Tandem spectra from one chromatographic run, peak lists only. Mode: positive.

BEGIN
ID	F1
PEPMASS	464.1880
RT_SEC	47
       peak_mz    Abundance %
       464.181            100
       260.057             21
       277.062             16
       242.048             11
       230.048             10
       188.130              9
       278.068              9
       335.124              9
       212.036              9
       462.188              8
       316.114              8
       446.167              8
       232.049              6
       334.120              6
END

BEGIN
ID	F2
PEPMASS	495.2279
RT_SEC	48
       peak_mz    Abundance %
       449.217            100
       142.017             27
       450.217             24
       160.029             23
       290.090             23
       374.146             16
       308.102             15
       214.075             12
       178.038             12
       244.084             11
       112.003              7
       376.157              6
       319.153              6
       392.160              6
END

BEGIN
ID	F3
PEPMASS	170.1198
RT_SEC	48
       peak_mz    Abundance %
       170.118            100
       152.108             13
       141.060             12
       161.069             10
       128.068              9
       143.060              8
       144.962              8
       126.022              8
        98.098              7
       124.077              7
       159.037              7
       113.967              7
       139.041              7
       125.957              6
END

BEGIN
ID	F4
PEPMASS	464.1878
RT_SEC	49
       peak_mz    Abundance %
       334.121            100
       446.165             49
       260.061             46
       335.122             46
       202.058             44
       172.006             38
       212.042             37
       206.141             36
       230.048             32
       336.145             30
       153.998             27
       316.108             27
       183.004             26
       242.051             26
END

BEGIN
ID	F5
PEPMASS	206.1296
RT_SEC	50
       peak_mz    Abundance %
       188.128            100
       170.118             76
       102.055             33
       113.059             25
       189.132             19
        98.094             17
       103.073             15
       187.965             14
       171.126             12
       194.977             10
       142.082             10
       144.134             10
       115.943              9
        77.982              9
END

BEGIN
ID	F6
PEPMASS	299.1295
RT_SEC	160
       peak_mz    Abundance %
       161.058            100
       257.245             18
       162.062             13
       179.067             13
       182.986             11
       276.091             10
       178.060             10
       294.098              9
       121.061              8
       275.088              8
       118.148              7
       125.097              7
       201.180              7
       252.970              7
END

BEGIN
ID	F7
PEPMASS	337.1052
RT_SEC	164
       peak_mz    Abundance %
       337.104            100
       269.028             12
       207.100              9
       237.033              8
       313.051              8
       270.975              7
       225.992              7
       252.022              7
       156.132              6
       249.023              6
       315.006              5
END

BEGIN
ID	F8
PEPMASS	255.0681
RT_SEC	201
       peak_mz    Abundance %
       255.066            100
       197.059              7
       231.948              6
       104.110              6
       116.930              6
       139.112              6
       141.066              5
       182.063              5
       195.913              5
       123.084              5
       131.121              5
       153.071              5
       225.989              5
       128.063              5
END

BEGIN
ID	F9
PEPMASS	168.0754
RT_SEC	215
       peak_mz    Abundance %
       139.039            100
        95.049             26
       121.028             18
       140.042             12
       135.045              5
        93.032              3
       124.037              3
       125.982              3
        96.053              3
       122.032              3
       136.046              3
       146.033              3
       126.993              3
       137.900              3
END

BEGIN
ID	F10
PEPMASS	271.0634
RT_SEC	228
       peak_mz    Abundance %
       271.060            100
       107.046              7
       155.048              7
       115.055              6
       119.055              6
       187.960              6
       241.046              6
       243.067              6
       125.064              5
       153.015              5
       163.044              5
       206.088              5
       232.140              5
END

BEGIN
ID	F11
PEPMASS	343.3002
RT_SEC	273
       peak_mz    Abundance %
       240.232            100
       241.235             35
       163.073             12
       105.031             10
       242.235              8
       343.297              8
       283.269              6
       141.164              6
       164.081              6
       313.980              6
       219.205              5
       166.945              5
       321.215              5
       327.197              5
END

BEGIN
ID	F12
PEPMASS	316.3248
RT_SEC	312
       peak_mz    Abundance %
       316.322            100
       149.062              6
       274.932              4
       276.150              4
       276.897              3
       223.985              3
       101.951              3
       105.035              3
       254.220              3
       287.198              3
       298.310              2
END

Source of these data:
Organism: Homo sapiens
Mass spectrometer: maXis
Preparation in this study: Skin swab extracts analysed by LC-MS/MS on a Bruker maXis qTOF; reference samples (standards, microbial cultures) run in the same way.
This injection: material: skin swab
Title: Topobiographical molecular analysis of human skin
